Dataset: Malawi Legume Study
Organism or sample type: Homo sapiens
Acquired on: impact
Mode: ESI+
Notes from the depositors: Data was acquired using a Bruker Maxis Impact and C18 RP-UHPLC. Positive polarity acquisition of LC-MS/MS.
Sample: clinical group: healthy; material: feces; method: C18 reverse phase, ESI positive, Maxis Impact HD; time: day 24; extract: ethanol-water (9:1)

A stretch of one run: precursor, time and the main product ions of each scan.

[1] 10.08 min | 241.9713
87.9790 42% | 90.9783 100% | 107.9685 68% | 138.1067 46% | 142.1577 37% | 181.0980 44% |
184.8896 44% | 184.9698 41% | 201.1415 41% | 204.0625 49%

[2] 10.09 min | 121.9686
82.0660 9% | 121.9655 100%

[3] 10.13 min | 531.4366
100.0850 11% | 158.9623 22% | 195.9706 15% | 216.9177 14% | 226.9515 100% | 332.2805 11% |
386.9570 13% | 436.9376 17% | 529.3609 13% | 531.4329 99%

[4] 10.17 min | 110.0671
88.0026 46% | 97.0102 100% | 98.0007 77%

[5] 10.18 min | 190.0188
87.9784 15% | 92.0500 7% | 104.0090 100% | 105.0035 29% | 135.0920 6% | 147.0144 10% |
148.0876 15% | 149.1136 8% | 150.0845 9% | 176.0924 6%

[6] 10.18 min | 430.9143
90.9779 64% | 158.9621 25% | 226.9506 100% | 258.8860 8% | 362.9279 7% | 375.1785 7% |
428.2646 8% | 428.3010 25% | 429.2789 45% | 429.3187 26%

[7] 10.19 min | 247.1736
83.0602 6% | 124.0865 100% | 125.0832 7% | 148.0877 18% | 160.0880 5% | 178.0118 6% |
187.1298 7% | 204.1179 7% | 205.0853 5% | 206.1358 6%

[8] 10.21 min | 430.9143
90.9769 28% | 99.0808 8% | 156.9917 9% | 158.9629 20% | 159.9681 8% | 226.9527 100% |
315.9543 9% | 428.3100 13% | 429.2032 11% | 429.2834 67%

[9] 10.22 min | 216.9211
80.9473 100% | 87.9770 25% | 90.9699 24% | 131.0585 27% | 158.0844 23% | 173.9915 30% |
188.1146 20% | 200.0822 50% | 202.1393 24%

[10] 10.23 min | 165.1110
83.0599 6% | 84.0448 8% | 107.0569 6% | 119.9675 4% | 124.0862 100% | 125.0736 7% |
148.0855 28% | 148.1121 4% | 149.0688 5% | 165.1125 30%

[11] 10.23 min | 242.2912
85.1003 32% | 90.9764 100% | 104.9923 36% | 107.9650 52% | 138.8175 26% | 173.9876 75% |
175.0310 26% | 186.0910 26% | 196.9713 45% | 226.1774 39%

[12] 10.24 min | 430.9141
90.9745 25% | 158.9629 44% | 170.0341 8% | 179.0711 11% | 193.0783 9% | 226.9516 100% |
362.9278 9% | 428.2621 10% | 428.3041 19% | 429.2871 53%

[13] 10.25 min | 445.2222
137.0638 15% | 158.9604 15% | 263.9651 27% | 299.9505 13% | 331.9463 26% | 397.1876 14% |
399.2347 25% | 443.1840 16% | 443.2275 26% | 443.3320 100%

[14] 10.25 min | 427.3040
81.0319 8% | 148.0087 7% | 212.0617 7% | 226.9536 20% | 229.1693 9% | 237.1308 6% |
295.1349 7% | 425.1809 6% | 425.2589 11% | 427.3034 100%

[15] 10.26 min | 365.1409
90.9760 36% | 158.9641 96% | 162.9949 10% | 226.9508 100% | 237.1121 19% | 294.9356 12% |
305.1462 10% | 309.1693 10% | 351.2619 16% | 363.2213 10%

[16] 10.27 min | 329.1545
90.9765 9% | 123.0099 5% | 137.0587 8% | 197.0759 10% | 205.7923 6% | 232.0952 6% |
255.1138 5% | 327.1511 6% | 327.1703 6% | 329.1555 100%

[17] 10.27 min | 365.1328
90.9761 12% | 126.0264 2% | 158.9640 16% | 219.0030 2% | 226.9538 20% | 230.9855 3% |
297.1249 2% | 363.1165 2% | 363.1819 5% | 365.1374 100%

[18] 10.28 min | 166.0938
84.0465 5% | 123.0905 3% | 124.0865 82% | 125.0810 8% | 148.0871 3% | 149.1047 3% |
166.0976 100%

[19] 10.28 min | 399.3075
193.0898 5% | 199.0893 5% | 211.0936 5% | 230.9847 5% | 233.0215 7% | 271.1266 5% |
397.1794 9% | 397.2884 5% | 397.3223 4% | 399.3084 100%

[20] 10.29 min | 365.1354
90.9765 13% | 108.0520 2% | 158.9626 10% | 226.9515 13% | 252.1862 2% | 303.3322 2% |
345.1533 2% | 363.1828 6% | 363.2141 4% | 365.1385 100%

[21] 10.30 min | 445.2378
148.0070 4% | 149.0229 4% | 170.0249 4% | 255.1271 4% | 293.0855 4% | 331.9383 6% |
399.2302 7% | 443.2181 5% | 443.3362 45% | 445.2386 100%

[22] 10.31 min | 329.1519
90.9766 100% | 104.9939 48% | 108.9893 40% | 165.1145 33% | 181.0795 52% | 197.0765 34% |
263.9707 32% | 283.1452 46% | 309.0040 38% | 327.1791 49%

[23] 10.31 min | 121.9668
94.0656 9% | 95.0579 8% | 107.0721 7% | 121.9653 100%

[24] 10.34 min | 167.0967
81.0399 3% | 84.0461 8% | 124.0862 100% | 125.0910 11% | 148.0872 5% | 149.0723 6%

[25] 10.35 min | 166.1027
84.0434 10% | 124.0870 100% | 125.0705 7% | 125.0910 7% | 148.0894 8% | 149.0826 3%

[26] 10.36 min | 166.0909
81.0410 3% | 83.0610 3% | 84.0448 7% | 107.0610 4% | 124.0872 100% | 125.0765 14% |
148.0856 9%

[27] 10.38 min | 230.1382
123.0761 8% | 131.0608 9% | 146.9538 9% | 147.0082 10% | 149.0752 21% | 162.9961 8% |
189.1134 8% | 190.0961 8% | 213.0670 7% | 230.1402 100%

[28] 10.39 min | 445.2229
101.0800 9% | 137.0596 12% | 153.0838 8% | 179.0636 14% | 190.0280 6% | 399.2375 20% |
442.3831 7% | 443.2198 14% | 443.2986 32% | 443.3347 100%

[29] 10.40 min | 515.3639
105.0667 6% | 157.0687 6% | 197.0697 6% | 251.1390 6% | 319.3123 6% | 445.1162 6% |
448.1156 6% | 469.3099 10% | 513.4235 6% | 515.3570 100%

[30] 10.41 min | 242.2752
90.9743 86% | 106.9516 73% | 134.0764 86% | 151.9823 84% | 158.0969 70% | 161.0500 57% |
166.1050 100% | 170.0748 57% | 175.0131 76% | 225.1019 62%

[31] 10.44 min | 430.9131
90.9762 36% | 105.0620 7% | 137.0555 10% | 158.9642 35% | 226.9494 100% | 294.9419 7% |
315.9704 7% | 428.3002 23% | 429.2830 44% | 429.3149 18%

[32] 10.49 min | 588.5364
195.9723 25% | 235.9672 15% | 263.9552 29% | 318.0209 12% | 494.8991 10% | 496.8946 17% |
519.0762 11% | 585.4152 11% | 586.4186 15% | 588.5443 100%

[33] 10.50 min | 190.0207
87.9773 21% | 103.0132 10% | 104.0064 100% | 105.0051 35% | 107.0585 9% | 122.0164 16% |
147.0099 10% | 148.0082 13% | 165.0264 10% | 173.0925 9%

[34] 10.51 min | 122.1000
98.9501 7% | 106.0502 5% | 122.0974 100%
